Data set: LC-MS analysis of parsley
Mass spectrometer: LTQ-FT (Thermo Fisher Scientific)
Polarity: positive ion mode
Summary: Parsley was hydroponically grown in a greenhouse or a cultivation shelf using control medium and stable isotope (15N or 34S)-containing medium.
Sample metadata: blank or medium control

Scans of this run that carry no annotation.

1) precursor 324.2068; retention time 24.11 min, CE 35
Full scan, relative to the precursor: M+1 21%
212.098;36,268.119;1000

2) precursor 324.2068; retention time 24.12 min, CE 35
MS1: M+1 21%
212.145;33,268.162;1000,269.128;413

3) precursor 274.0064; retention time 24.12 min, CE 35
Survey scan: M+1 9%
132.868;513,149.083;339,163.200;269,172.207;266,203.143;478,210.892;384,217.112;315,231.037;431,232.246;223,232.984;664,236.967;405,248.057;199,250.957;384,256.226;1000

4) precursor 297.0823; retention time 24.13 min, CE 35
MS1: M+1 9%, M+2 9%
239.249;43,255.871;57,279.128;191,281.157;1000

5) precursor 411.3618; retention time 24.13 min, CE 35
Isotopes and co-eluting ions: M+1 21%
147.891;27,159.182;51,173.156;30,175.098;35,195.234;30,241.190;26,255.290;65,279.114;24,329.398;42,339.240;27,341.138;27,355.392;36,372.118;21,372.880;25,377.323;30,385.083;39,389.820;22,393.820;27,395.437;1000,396.463;24,404.312;27

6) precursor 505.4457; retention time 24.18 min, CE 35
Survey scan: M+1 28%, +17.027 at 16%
233.208;160,255.074;617,282.248;405,283.325;211,297.160;160,313.074;1000,353.019;246,487.734;371,488.552;245,489.204;244

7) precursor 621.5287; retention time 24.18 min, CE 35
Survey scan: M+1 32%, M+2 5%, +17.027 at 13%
311.972;659,429.282;464,548.789;900,563.248;1000,575.300;426

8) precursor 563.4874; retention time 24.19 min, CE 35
239.162;149,255.242;623,313.225;1000,404.939;168,486.303;320,544.783;224,547.104;225,551.567;326

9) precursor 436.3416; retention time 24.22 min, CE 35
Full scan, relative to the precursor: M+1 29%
149.113;22,391.171;1000,400.314;25,416.082;40,418.324;47

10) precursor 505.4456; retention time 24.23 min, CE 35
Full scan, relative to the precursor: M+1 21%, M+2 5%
195.040;299,296.113;299,313.002;1000,407.223;324,458.166;377,460.443;403

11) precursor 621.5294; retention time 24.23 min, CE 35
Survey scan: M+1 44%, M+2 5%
255.287;339,268.970;339,313.115;690,341.351;437,409.392;565,513.474;437,603.782;1000

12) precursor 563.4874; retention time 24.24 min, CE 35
269.068;104,313.204;1000,325.317;602,371.019;118,405.662;118,517.309;159,521.681;118,530.637;186,535.673;214,544.885;186

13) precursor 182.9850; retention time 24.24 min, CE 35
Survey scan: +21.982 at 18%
141.839;1000,165.047;38

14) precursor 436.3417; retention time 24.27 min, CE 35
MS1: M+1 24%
336.375;21,390.454;108,391.175;1000,403.853;45,407.669;24,418.234;140

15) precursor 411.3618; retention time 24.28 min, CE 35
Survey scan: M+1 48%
148.904;97,155.169;53,158.179;75,163.035;257,165.068;70,175.001;152,176.860;70,187.038;92,191.148;42,207.103;53,211.169;151,225.123;203,229.227;108,243.145;151,251.132;53,281.268;97,310.968;144,325.093;81,329.409;103,341.371;64,367.445;130,369.980;300,371.795;163,382.447;141,383.358;75,393.447;1000,395.822;173

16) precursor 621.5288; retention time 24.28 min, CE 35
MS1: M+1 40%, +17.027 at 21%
284.891;444,313.195;721,447.087;535,575.278;935,575.979;688,597.166;723,603.044;907,604.302;1000

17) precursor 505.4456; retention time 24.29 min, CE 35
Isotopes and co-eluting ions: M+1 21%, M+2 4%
225.116;290,255.121;1000,291.304;383,313.043;591,403.001;260,406.899;358,418.952;320,450.157;441,458.784;381,477.319;301,487.184;695

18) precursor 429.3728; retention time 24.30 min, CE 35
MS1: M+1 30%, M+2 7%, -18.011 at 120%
185.156;22,221.177;36,299.801;22,337.860;30,369.354;55,371.169;51,382.832;36,385.382;26,393.462;228,397.348;22,406.983;24,411.246;1000,411.941;32,414.127;44

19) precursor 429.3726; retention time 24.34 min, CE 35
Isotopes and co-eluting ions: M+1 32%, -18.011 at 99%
151.147;48,152.171;41,173.151;55,193.140;37,200.881;44,213.020;69,219.232;46,220.967;136,229.034;65,243.177;62,247.145;85,255.171;96,271.130;30,273.344;30,275.235;78,282.348;55,289.323;240,318.764;90,327.354;41,331.192;48,351.774;58,363.360;68,407.308;69,411.435;1000,412.744;99,413.817;34,415.139;44

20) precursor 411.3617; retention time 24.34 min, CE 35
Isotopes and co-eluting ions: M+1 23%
135.027;73,157.038;160,159.186;49,160.982;42,163.149;71,175.048;100,199.108;122,217.196;101,224.944;49,234.951;53,237.184;57,243.276;102,271.324;213,275.252;60,298.696;38,310.157;85,331.807;49,355.113;46,365.349;42,366.878;60,369.045;81,369.966;103,383.457;53,387.872;39,393.348;1000,395.820;140,397.019;106,402.904;117

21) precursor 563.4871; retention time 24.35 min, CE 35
197.080;131,254.947;268,302.293;129,308.713;95,313.048;1000,331.759;140,491.235;118,505.284;84,527.557;209,535.168;140,539.565;131,545.345;313,546.093;173,555.313;106

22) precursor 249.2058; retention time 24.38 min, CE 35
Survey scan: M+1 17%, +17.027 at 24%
94.968;39,101.046;55,109.113;23,114.922;215,117.053;87,173.037;1000,175.037;65,191.197;24,193.069;90,203.134;26,205.061;65,208.020;32,231.073;175,235.263;36,239.851;34

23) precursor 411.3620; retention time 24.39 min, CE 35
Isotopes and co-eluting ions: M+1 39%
116.864;40,121.021;43,133.042;28,135.139;35,144.936;29,155.039;46,156.801;212,173.042;128,175.019;61,183.110;43,203.178;32,215.107;35,228.850;63,231.271;81,239.141;58,253.199;98,271.123;127,285.163;50,287.236;85,292.179;46,295.359;61,299.715;34,303.243;35,369.922;88,375.301;52,393.420;1000,396.076;230,397.318;29

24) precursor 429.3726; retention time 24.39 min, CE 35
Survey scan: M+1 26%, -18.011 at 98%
151.051;43,163.047;33,171.112;44,176.800;47,203.053;33,231.132;30,235.239;139,238.965;33,247.109;26,253.068;38,275.227;131,281.285;86,303.045;23,323.346;132,356.988;44,370.176;40,375.232;74,383.443;146,387.954;163,398.206;26,409.192;44,411.380;1000,420.794;57

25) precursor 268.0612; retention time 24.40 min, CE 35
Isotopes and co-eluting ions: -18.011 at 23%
80.967;105,104.865;69,109.134;69,125.896;79,143.105;97,152.189;106,161.122;88,182.163;117,197.173;143,212.128;780,226.871;920,240.200;380,244.782;248,250.253;1000,251.220;87

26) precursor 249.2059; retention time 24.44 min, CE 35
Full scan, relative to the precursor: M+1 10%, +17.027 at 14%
100.866;57,114.937;256,116.984;157,173.043;1000,174.997;73,193.149;41,203.148;44,204.828;25,207.828;35,231.072;240,237.953;28

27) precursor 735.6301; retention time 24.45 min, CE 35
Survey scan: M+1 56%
348.986;803,355.235;677,423.651;565,443.207;420,689.120;713,726.775;1000

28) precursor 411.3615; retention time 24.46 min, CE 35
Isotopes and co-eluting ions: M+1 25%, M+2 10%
132.887;42,161.162;23,163.190;40,180.031;26,199.201;30,240.908;33,255.217;24,293.248;26,301.238;47,355.047;43,368.011;35,370.113;27,371.442;113,373.090;22,385.224;65,395.445;1000,398.034;21

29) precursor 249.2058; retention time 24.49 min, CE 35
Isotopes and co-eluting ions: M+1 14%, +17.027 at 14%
100.940;55,114.879;364,116.923;92,148.078;22,172.982;1000,175.140;48,193.008;77,205.102;20,206.026;34,207.868;30,218.978;20,221.094;53,230.890;300,231.814;35

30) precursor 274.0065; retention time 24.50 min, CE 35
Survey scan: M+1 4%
137.127;79,148.813;80,158.960;67,184.004;81,198.909;130,200.875;61,203.158;110,211.019;86,218.157;86,228.135;60,229.123;67,232.054;73,232.990;263,250.919;73,255.906;1000

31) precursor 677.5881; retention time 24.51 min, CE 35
253.130;662,291.247;418,311.362;518,329.219;852,368.715;467,395.436;566,571.649;468,649.897;958,659.851;420,667.873;1000

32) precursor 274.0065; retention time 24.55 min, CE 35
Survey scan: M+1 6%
107.968;162,128.140;163,148.991;140,151.036;140,210.268;151,212.806;154,229.825;140,233.010;798,243.064;341,245.242;95,255.220;904,256.074;1000,258.979;129

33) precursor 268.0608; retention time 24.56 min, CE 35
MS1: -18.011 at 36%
95.014;163,96.953;167,108.970;123,110.969;76,112.886;76,161.091;108,166.052;115,177.152;100,181.171;100,181.998;238,183.225;92,187.002;107,193.204;83,209.183;108,212.160;582,214.073;84,227.040;752,227.953;84,238.206;68,239.015;60,240.138;239,249.229;938,250.039;1000,251.200;83,252.892;465

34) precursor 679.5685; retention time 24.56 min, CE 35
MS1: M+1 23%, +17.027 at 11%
309.253;1000,329.100;324,562.735;261,567.192;325,599.664;378,605.490;276,632.688;392

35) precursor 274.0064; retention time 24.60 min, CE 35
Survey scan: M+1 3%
148.885;121,151.186;168,204.137;89,211.269;99,227.193;87,230.948;203,232.926;1000,255.214;696,256.158;915,257.191;278,262.076;214

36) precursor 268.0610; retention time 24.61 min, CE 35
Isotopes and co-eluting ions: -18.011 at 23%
167.061;54,170.113;116,182.143;106,212.057;795,222.948;94,225.187;157,226.985;1000,238.998;83,240.155;106,245.188;60,250.126;702

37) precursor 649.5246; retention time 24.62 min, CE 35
323.313;744,366.885;640,383.464;589,602.707;589,621.161;591,631.007;1000,632.350;437

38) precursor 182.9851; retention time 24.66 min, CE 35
141.815;1000,164.999;25

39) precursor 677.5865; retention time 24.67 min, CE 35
307.308;589,348.709;323,619.174;365,631.720;1000,649.301;509

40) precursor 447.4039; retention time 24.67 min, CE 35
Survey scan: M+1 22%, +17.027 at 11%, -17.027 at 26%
187.242;184,254.885;279,305.201;357,313.085;899,341.394;228,363.651;125,403.939;198,411.679;493,429.317;1000,432.033;169,432.691;199

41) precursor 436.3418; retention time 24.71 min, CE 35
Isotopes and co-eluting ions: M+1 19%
148.966;35,279.074;24,391.051;1000,412.400;34

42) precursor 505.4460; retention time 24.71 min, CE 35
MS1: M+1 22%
282.270;187,313.116;1000,371.255;427,433.245;186,435.090;364,447.072;240,462.906;331,487.094;293,487.754;275

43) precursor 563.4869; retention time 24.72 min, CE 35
255.050;1000,310.215;165,313.304;252,327.193;719,448.379;199,505.471;338,517.116;655,519.300;148,522.234;235

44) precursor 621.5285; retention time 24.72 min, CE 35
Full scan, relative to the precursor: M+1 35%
313.532;397,319.472;1000,429.159;812

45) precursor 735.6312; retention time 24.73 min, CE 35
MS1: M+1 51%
357.323;1000,561.393;652

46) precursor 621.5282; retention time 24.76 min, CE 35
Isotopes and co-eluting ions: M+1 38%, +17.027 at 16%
294.049;1000,313.021;326,355.365;326,604.174;388

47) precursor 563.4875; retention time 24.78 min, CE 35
175.135;221,255.157;239,311.191;150,313.162;816,325.731;309,371.409;1000,445.133;185

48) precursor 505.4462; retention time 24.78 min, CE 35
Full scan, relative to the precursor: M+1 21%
298.341;444,313.291;827,370.849;677,429.259;314,444.941;600,463.764;602,487.302;1000

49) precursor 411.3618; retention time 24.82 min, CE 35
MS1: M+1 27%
137.112;47,154.121;36,175.083;65,185.059;91,213.260;92,233.109;128,253.229;97,267.128;112,271.326;209,320.982;69,327.280;58,335.011;58,367.034;75,370.013;359,383.239;224,388.417;80,393.446;1000,396.126;64,397.172;64,403.015;97

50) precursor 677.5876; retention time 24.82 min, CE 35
659.531;1000

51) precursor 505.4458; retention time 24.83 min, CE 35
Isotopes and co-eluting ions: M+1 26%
152.964;256,283.220;353,284.955;490,313.248;1000,445.192;457,448.318;424
